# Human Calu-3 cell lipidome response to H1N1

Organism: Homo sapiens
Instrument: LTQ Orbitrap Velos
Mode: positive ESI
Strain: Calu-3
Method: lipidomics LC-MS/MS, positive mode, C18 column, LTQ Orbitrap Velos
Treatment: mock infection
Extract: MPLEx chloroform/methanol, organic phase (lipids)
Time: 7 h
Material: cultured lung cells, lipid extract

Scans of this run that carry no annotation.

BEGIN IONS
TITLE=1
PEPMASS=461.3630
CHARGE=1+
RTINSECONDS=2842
99.0958 153
113.0360 36
141.0460 452
148.9643 100
155.0843 479
287.9312 37
289.1132 999
302.0284 35
303.1392 723
307.1476 312
321.2681 195
401.3530 23
END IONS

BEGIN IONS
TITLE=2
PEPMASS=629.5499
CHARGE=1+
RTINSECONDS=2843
163.0583 88
177.1357 133
179.1206 96
189.1501 128
219.2149 109
247.2190 212
263.2987 105
265.1661 513
273.3423 226
277.2531 87
291.1993 485
319.2569 178
321.3517 128
339.2578 280
341.3720 415
342.3176 797
343.3250 516
345.3795 160
347.2749 999
555.4351 186
573.5677 156
611.6246 90
END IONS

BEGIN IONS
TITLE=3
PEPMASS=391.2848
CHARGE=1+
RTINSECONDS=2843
113.1446 161
148.9554 696
166.8822 139
251.1292 35
261.0839 197
279.0643 999
317.1055 26
318.8784 21
331.1151 24
333.1936 41
347.9208 23
355.3094 30
374.3279 37
END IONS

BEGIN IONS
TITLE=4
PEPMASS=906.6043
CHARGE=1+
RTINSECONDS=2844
154.0187 58
184.0733 496
195.8059 52
253.9515 48
286.9901 999
321.2557 64
406.8851 55
475.5677 81
510.8753 72
525.8300 60
745.0410 60
846.8103 54
846.9787 57
859.0963 65
END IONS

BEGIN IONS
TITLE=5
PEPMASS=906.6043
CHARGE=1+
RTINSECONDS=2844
283.0372 83
286.9417 999
355.1064 107
429.0543 190
488.9341 99
578.4265 69
628.7950 59
707.7443 86
721.7050 53
752.6721 56
760.6946 63
776.3542 57
812.4308 77
813.6265 57
816.2202 51
832.4812 56
846.8125 71
847.7432 385
848.8191 110
862.7482 63
888.6495 207
889.6155 127
END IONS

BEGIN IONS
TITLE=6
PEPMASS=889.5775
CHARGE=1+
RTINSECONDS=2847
387.3878 420
522.2230 212
591.4781 217
605.2850 241
623.4362 218
627.7023 366
629.6633 999
647.6761 376
667.5447 390
704.7623 336
727.4576 281
753.9045 202
778.7765 395
795.7433 189
802.6516 268
804.6034 704
829.9280 362
854.4406 266
862.1001 255
870.6908 216
871.6843 959
872.6301 195
END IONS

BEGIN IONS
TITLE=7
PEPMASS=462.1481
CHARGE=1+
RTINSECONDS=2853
127.9440 39
149.0448 275
150.0450 53
163.1749 40
199.9573 44
225.0417 58
331.7590 39
341.0171 194
342.0186 613
359.0289 350
360.0287 999
430.0890 367
END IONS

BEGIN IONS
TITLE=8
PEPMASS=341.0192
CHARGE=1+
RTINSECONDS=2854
91.0575 12
324.9867 368
326.9652 8
341.0180 999
END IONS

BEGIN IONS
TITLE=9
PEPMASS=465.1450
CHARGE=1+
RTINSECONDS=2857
105.9974 50
149.0449 191
151.0412 66
183.8120 46
184.0719 62
259.8690 52
266.9892 56
294.9287 68
324.9724 200
340.9957 74
342.0150 191
343.0150 286
343.1567 47
344.0151 676
360.0297 214
361.0265 428
362.0254 999
429.0764 73
432.0866 363
445.1189 87
END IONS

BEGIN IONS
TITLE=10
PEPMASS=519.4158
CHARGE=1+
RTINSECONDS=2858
237.2732 81
281.0299 76
360.2285 122
371.3129 79
384.8834 96
387.8279 68
393.2952 70
397.3492 83
427.4360 75
429.4561 68
435.1387 70
459.3230 450
463.2092 135
469.3769 96
478.0444 86
481.9778 79
487.2988 172
491.3759 112
501.4163 999
502.5614 345
503.2245 180
510.9133 144
END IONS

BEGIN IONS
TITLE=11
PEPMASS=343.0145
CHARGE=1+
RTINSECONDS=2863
225.1343 30
231.2390 26
240.2587 66
243.1526 39
255.2818 32
273.1864 28
286.2607 32
299.2372 30
325.3647 72
326.9850 999
328.1291 100
END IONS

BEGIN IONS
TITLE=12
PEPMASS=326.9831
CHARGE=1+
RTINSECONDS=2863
310.9617 7
311.9603 8
326.9843 999
END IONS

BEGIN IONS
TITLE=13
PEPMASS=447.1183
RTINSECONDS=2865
149.0232 116
149.0448 307
150.0447 34
151.0416 67
167.0556 58
223.9677 21
225.0449 41
227.0380 24
326.9851 49
341.0186 100
342.0155 112
343.0161 609
359.0277 187
360.0290 142
361.0261 999
429.0846 25
431.0857 121
END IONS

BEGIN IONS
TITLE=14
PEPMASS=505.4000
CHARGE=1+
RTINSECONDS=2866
154.0216 217
214.0900 101
309.1605 131
331.2759 108
333.1489 122
339.3132 106
340.9079 137
341.9985 127
365.2695 113
375.3003 101
401.0325 135
401.8711 108
412.0716 131
430.1412 320
445.3781 114
446.1789 99
448.3929 110
459.4884 171
487.5441 999
488.4607 564
491.9931 128
499.6990 342
END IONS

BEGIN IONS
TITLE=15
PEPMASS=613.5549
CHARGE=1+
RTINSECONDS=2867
137.0924 125
151.1092 121
155.1501 224
223.2247 182
225.1978 372
257.2667 181
277.2292 154
281.3081 999
297.2984 181
315.2130 318
327.4023 120
331.1950 121
345.3678 105
371.3626 532
373.3218 498
389.3940 119
425.4099 101
457.4484 162
556.6716 272
557.3259 224
558.4529 110
597.5807 213
END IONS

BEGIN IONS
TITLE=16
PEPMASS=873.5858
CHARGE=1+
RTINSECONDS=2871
95.0859 24
120.9660 55
184.0730 234
189.9706 26
222.0132 299
223.0166 32
265.0087 53
283.0184 999
289.0561 26
315.2651 36
330.8724 25
341.0025 32
342.0030 35
390.7110 30
591.5304 229
674.5132 33
808.1254 22
END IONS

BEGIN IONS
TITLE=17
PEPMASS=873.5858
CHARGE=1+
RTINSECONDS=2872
184.0497 33
221.9603 129
265.1031 27
282.9841 999
371.3642 35
469.3737 27
591.6355 368
603.5657 29
604.7759 46
613.6230 777
631.7142 47
652.7367 26
674.5525 91
705.5713 36
725.7374 26
753.4503 35
772.4625 153
786.3806 40
815.5660 30
837.8878 25
855.1185 35
855.8646 97
END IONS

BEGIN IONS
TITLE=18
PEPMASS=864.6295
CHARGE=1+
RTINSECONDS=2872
102.1299 61
146.9823 101
162.2092 69
184.0728 999
187.8337 55
196.9438 98
282.9504 68
326.9697 81
328.3437 91
446.1180 161
470.9626 65
596.4775 74
598.1899 75
621.4958 64
681.3886 115
755.7316 70
805.8436 74
808.1035 89
END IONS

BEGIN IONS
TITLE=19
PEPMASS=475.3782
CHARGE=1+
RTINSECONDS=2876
85.0611 172
141.1539 674
149.0503 101
167.0776 123
169.2037 333
178.1309 52
195.0251 59
289.1275 751
303.1541 999
307.1789 654
313.1356 74
317.2154 447
319.1629 43
321.1559 333
335.2111 309
387.4296 73
418.2853 101
419.3544 108
445.4472 51
457.4112 227
458.3748 120
466.5380 68
END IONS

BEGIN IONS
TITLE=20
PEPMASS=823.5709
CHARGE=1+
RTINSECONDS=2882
304.0828 219
423.2318 116
437.0836 188
500.1184 565
542.4176 999
545.3801 141
553.4552 410
568.2625 750
593.6766 424
624.6250 817
640.6858 562
652.5336 417
736.4513 744
791.7183 397
818.5565 295
END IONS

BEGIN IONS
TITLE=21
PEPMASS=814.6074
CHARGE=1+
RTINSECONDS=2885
184.1805 249
342.1246 293
407.1627 476
433.2739 146
520.8902 204
521.6276 317
530.3408 288
631.3003 123
673.6614 529
674.5505 200
714.6500 128
716.6455 490
740.0237 468
754.3470 201
755.5321 999
756.1594 352
770.4886 110
773.8542 288
790.8618 278
796.6364 668
797.7905 257
798.9210 156
END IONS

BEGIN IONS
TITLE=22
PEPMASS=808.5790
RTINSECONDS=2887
183.9559 999
184.9785 169
186.0196 22
464.4204 63
527.3015 34
537.5841 25
542.3617 40
545.7888 22
601.6179 39
602.6611 27
609.6443 44
623.5886 49
625.4692 64
650.6575 43
667.0522 26
707.4312 43
710.6571 25
721.3535 136
732.9573 28
749.5925 324
790.6903 66
808.5782 482
END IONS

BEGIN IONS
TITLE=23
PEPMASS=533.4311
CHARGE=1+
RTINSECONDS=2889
185.1791 79
273.2684 97
292.1004 73
294.3679 57
308.1173 92
366.2405 60
379.2899 100
392.4480 135
399.8692 65
419.8217 135
453.3185 123
471.2981 88
473.5712 186
475.4145 221
490.4473 112
498.3064 91
513.6035 132
515.4765 999
516.4830 635
525.0421 94
527.6603 159
531.3698 57
END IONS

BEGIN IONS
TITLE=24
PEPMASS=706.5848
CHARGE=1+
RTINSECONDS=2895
125.0000 24
184.0730 999
185.0766 342
186.0774 246
187.0811 35
END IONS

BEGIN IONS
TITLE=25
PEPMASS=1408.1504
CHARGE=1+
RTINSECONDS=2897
685.6094 24
686.6703 27
703.6731 830
704.6400 999
705.6138 279
717.6238 32
718.6235 44
886.6899 491
887.6648 808
888.6360 271
END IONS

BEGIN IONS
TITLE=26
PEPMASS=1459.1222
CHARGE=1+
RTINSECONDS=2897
703.6826 568
704.6393 21
717.7532 20
754.8381 21
756.5947 681
770.6301 102
939.6720 999
940.6947 23
END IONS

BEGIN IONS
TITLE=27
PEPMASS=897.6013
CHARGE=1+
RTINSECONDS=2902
273.2227 38
311.1996 35
341.3472 37
362.0186 43
526.4124 50
569.4847 33
587.5264 41
615.6156 44
637.6729 999
641.6655 42
659.5524 76
714.6906 112
755.7200 37
764.6322 47
767.7662 56
810.5721 55
821.6171 44
838.8674 35
861.8082 56
876.4659 36
879.7437 204
880.6061 106
END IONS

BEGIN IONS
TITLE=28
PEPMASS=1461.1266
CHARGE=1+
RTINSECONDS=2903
703.6577 447
704.6341 390
705.7222 54
717.7552 32
718.6479 21
756.6399 539
757.6220 666
758.6219 170
770.7291 49
771.6587 77
939.6949 636
940.6581 999
941.6199 207
END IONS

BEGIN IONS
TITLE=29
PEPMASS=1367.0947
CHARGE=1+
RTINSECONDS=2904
664.5402 999
678.5566 71
685.6877 22
703.6144 525
717.6331 36
847.5970 788
848.4011 22
886.7772 41
1308.2374 28
END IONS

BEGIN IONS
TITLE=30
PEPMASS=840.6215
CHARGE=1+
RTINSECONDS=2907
184.0898 759
484.3665 61
522.5636 58
527.3364 56
654.7216 142
655.6312 586
657.7367 94
691.5355 68
698.0483 255
699.7533 99
722.6256 104
742.6724 173
753.5239 63
755.8762 70
758.6274 74
766.6719 108
781.5605 999
782.6774 163
785.6377 87
822.8226 974
823.5715 351
831.5365 70
END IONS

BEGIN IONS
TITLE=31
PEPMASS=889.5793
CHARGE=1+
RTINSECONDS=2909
184.0128 26
267.1713 81
438.2333 41
527.3916 50
529.5770 50
564.2889 69
583.3940 26
585.4957 121
591.3674 84
629.6951 999
703.8026 47
706.0023 29
708.5433 78
719.1002 95
740.5690 68
830.0332 114
830.7990 185
832.5981 37
843.9664 85
852.7518 93
871.9418 177
END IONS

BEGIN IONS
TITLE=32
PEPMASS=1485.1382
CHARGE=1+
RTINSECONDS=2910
685.7616 22
703.6121 531
704.6619 62
717.7335 39
780.7726 53
781.7422 70
782.6381 770
796.5271 80
885.9658 20
963.6147 57
964.7673 94
965.7052 999
END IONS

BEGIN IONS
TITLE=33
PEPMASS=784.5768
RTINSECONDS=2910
183.9914 999
184.9825 229
185.9584 150
464.4266 61
521.4386 22
643.6660 42
725.6495 36
728.6002 21
766.6858 103
767.5815 25
END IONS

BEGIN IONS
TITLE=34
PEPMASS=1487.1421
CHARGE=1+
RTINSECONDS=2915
703.6407 398
704.6272 443
705.6433 83
718.7023 27
730.6456 22
782.5974 559
783.6308 746
784.6241 190
796.6906 62
797.7126 67
798.6349 34
886.6630 29
887.7516 25
965.7008 600
966.6782 999
967.6677 303
END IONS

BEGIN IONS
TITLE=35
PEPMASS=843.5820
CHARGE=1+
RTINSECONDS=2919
284.2964 133
409.4321 129
458.2931 189
503.1450 245
549.1638 155
569.1725 224
586.2656 145
615.4008 115
625.5428 96
642.4210 97
658.7916 90
660.5474 790
666.7665 240
707.3500 100
731.4390 237
759.4624 106
783.6031 322
784.9908 802
787.2731 78
806.4142 240
815.6688 173
825.3655 999
END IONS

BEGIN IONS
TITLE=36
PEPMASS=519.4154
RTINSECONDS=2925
97.0449 227
282.1730 999
291.2849 637
407.1904 638
413.3189 420
460.0591 288
463.3224 748
472.7781 920
474.7219 239
502.2883 490
END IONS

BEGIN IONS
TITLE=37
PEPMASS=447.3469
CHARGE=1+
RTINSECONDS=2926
85.1194 83
99.0927 98
141.0742 606
149.0151 43
287.7888 24
289.1071 999
307.1780 296
END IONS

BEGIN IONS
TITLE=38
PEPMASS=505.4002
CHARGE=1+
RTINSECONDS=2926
222.0274 288
242.9071 595
247.2534 594
280.8752 263
287.2788 999
305.2728 356
415.2978 158
456.4353 133
487.3030 906
490.1783 448
END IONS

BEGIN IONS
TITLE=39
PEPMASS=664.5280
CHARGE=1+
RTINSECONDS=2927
184.0399 999
184.9348 37
345.2349 97
543.4167 35
608.3910 20
621.6728 47
647.6940 31
656.1503 25
END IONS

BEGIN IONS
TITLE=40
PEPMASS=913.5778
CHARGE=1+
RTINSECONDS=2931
164.8279 29
183.1062 32
184.0730 411
185.0770 43
198.1019 30
203.0522 37
226.9926 32
271.2418 51
283.0187 999
284.0220 255
285.0230 151
285.2583 32
295.2427 100
313.2522 206
341.3054 329
369.2767 240
573.0949 30
629.5392 50
630.5588 35
631.5568 142
653.5461 174
775.5862 33
END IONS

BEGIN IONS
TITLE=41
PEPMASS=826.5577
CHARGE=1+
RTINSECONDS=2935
184.0847 399
306.0298 147
307.0868 294
427.2162 124
459.3392 284
460.1745 310
487.4079 250
488.3712 151
497.4149 105
516.5486 88
527.4299 221
528.3740 301
641.6420 218
643.4958 234
664.4994 88
708.6183 149
709.4839 100
766.6792 999
767.6761 596
790.7390 305
796.8680 234
808.7649 472
END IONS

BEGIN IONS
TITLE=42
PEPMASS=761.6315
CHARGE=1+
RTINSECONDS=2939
184.0127 999
185.0762 157
497.4120 21
504.3813 30
505.1974 28
506.1963 24
576.6722 96
620.5948 23
634.7505 23
663.5273 87
702.5289 21
703.6560 34
718.3809 27
743.7217 91
END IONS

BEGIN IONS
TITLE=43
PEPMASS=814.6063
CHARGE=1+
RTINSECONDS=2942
183.9654 258
211.8372 86
255.1385 45
295.0094 82
414.5008 101
492.9484 67
515.3563 112
517.4032 121
520.5319 95
632.7616 201
690.4827 239
716.6108 398
725.7849 63
755.6202 999
758.6860 61
787.6018 669
796.6547 233
END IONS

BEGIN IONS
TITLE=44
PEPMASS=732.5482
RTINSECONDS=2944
183.9863 999
185.0068 106
186.1146 30
471.1384 24
608.4889 27
670.7430 22
714.3788 28
723.1078 72
END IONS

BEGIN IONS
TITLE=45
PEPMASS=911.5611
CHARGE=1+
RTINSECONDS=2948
282.9558 447
629.5623 199
651.5773 999
669.5582 47
END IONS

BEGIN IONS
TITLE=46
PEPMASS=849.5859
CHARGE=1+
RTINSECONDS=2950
102.0548 40
120.9661 479
124.0368 157
184.0730 207
222.0133 999
223.0170 105
327.1752 21
329.9581 23
341.3042 43
342.3090 27
461.2653 28
650.5157 78
751.5684 33
END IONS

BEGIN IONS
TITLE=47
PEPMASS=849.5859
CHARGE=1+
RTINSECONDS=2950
342.1812 313
413.1180 250
489.1198 266
563.2007 262
565.1493 643
566.2950 999
584.1885 243
593.0649 384
664.5854 590
675.8794 295
725.5417 894
726.6216 455
747.6487 462
748.5953 366
751.5751 309
761.3092 365
762.5416 346
769.4767 332
808.3989 372
816.3981 367
831.6890 432
832.6488 965
END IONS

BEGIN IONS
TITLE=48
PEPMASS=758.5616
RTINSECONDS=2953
184.0113 999
185.0582 180
186.1310 93
221.9885 21
281.0974 30
699.6095 135
726.2812 20
END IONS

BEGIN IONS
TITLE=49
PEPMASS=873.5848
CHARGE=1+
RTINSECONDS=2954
184.0729 999
185.0764 133
188.8780 38
213.8498 54
283.0182 624
284.0211 98
287.2364 65
380.6555 44
419.0469 40
873.5811 257
END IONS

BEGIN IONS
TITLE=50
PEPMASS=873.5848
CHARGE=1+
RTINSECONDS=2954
184.0613 53
203.1612 34
283.0715 306
402.1852 32
587.4656 104
588.1337 40
589.6373 174
590.6887 210
591.7247 610
613.6559 999
630.7223 54
631.6760 86
688.7106 162
701.4940 62
711.5363 64
753.6144 40
772.4601 48
786.3899 123
787.4974 76
814.0938 55
815.2992 51
855.3135 146
END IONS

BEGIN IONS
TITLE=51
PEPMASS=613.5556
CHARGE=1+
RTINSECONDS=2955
128.1085 74
157.0979 196
171.1285 116
185.1084 123
199.1906 87
201.1311 152
203.1452 250
227.2397 157
241.1231 97
253.2372 218
269.1789 999
271.0870 81
283.1823 86
287.2406 240
307.2074 127
309.3754 193
327.3316 230
343.1469 88
345.3496 128
381.3559 119
555.7039 93
557.3527 255
END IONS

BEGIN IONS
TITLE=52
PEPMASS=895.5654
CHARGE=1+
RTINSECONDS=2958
282.9717 370
429.3079 24
613.6032 999
635.5830 784
653.5914 127
END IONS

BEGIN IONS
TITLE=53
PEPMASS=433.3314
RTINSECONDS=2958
98.9842 999
149.0231 75
208.9530 164
210.9498 213
212.9466 31
322.9159 23
END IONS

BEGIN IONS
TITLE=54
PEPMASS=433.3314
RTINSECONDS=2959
141.0900 424
223.0698 257
275.3385 316
293.2528 285
307.2227 465
321.1371 278
357.2912 561
377.1096 999
415.2572 505
END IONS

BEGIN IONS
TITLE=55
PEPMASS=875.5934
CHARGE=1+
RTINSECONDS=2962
90.9610 46
120.9663 120
131.1384 40
184.0730 999
185.0762 79
210.8836 44
222.0134 611
283.0235 50
352.1220 42
426.1513 45
461.4916 46
470.0427 44
489.9873 50
521.0574 44
656.5927 37
676.5301 90
690.4562 182
692.0233 52
705.1146 49
727.3835 49
743.7410 50
848.7656 42
END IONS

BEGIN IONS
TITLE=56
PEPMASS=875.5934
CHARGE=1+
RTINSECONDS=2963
221.9777 135
487.4394 91
591.3551 138
592.3663 120
613.6381 205
614.5854 178
615.7174 999
676.5721 115
690.6678 978
729.6488 112
733.4424 90
755.5756 116
774.5271 122
777.5016 183
788.5310 128
816.7301 164
817.4690 116
831.2756 85
832.4424 170
857.6761 408
858.5928 115
866.5758 79
END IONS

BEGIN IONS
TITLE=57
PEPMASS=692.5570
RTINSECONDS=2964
182.0237 312
184.1067 593
187.0392 181
266.0918 195
351.0910 574
355.1329 68
363.9472 336
367.1665 617
495.3715 520
561.1942 107
569.6147 534
649.9628 305
656.8217 518
662.6409 253
671.5536 288
674.4795 999
675.5725 714
684.1547 124
END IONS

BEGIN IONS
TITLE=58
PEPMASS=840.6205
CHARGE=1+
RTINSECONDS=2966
184.0230 999
186.0944 41
334.1897 48
527.2771 49
554.5137 48
556.4120 91
584.2334 104
653.6596 198
654.6981 255
655.6835 703
668.4650 60
699.6340 139
742.7922 64
753.3812 104
755.6550 71
759.5590 41
780.2288 38
781.5615 208
782.6569 119
794.9141 65
822.6635 994
823.6831 127
END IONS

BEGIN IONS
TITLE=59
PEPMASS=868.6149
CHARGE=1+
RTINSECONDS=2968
184.0346 53
436.4418 43
604.5553 46
611.6414 82
661.7750 46
683.6893 123
685.4608 717
689.5638 45
697.4816 37
728.6821 46
748.8052 72
770.8457 112
781.6035 106
783.7721 52
806.1244 44
808.4558 115
809.5615 285
824.6080 49
825.3726 78
840.8535 51
850.7990 330
868.6066 999
END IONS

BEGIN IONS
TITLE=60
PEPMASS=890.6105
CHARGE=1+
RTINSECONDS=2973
453.3689 33
478.3199 34
630.6771 47
633.3932 58
634.7444 48
660.4318 65
661.5116 173
706.5527 48
707.4939 122
718.6224 37
727.7206 38
728.6534 200
792.5481 40
803.6022 132
805.6316 343
808.5597 38
830.5392 83
831.8475 134
868.1282 71
872.2262 80
872.8593 48
890.6078 999
END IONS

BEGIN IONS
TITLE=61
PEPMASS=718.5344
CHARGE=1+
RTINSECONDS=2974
184.0100 999
185.0596 42
378.1913 31
451.3919 21
462.4518 25
481.4948 50
577.6072 34
645.6418 33
658.6686 109
659.7013 85
675.5757 232
699.5726 134
701.6278 30
709.3026 43
END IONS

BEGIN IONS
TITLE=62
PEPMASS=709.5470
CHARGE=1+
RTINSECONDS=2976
124.9996 26
184.0730 999
185.0766 347
186.0773 300
187.0811 37
END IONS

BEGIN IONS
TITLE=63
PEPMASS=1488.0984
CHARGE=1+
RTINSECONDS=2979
704.5439 25
706.5740 743
720.6692 103
782.6140 999
783.6040 39
796.6123 154
889.7241 60
965.5702 82
966.6294 34
967.6547 35
1429.0991 56
END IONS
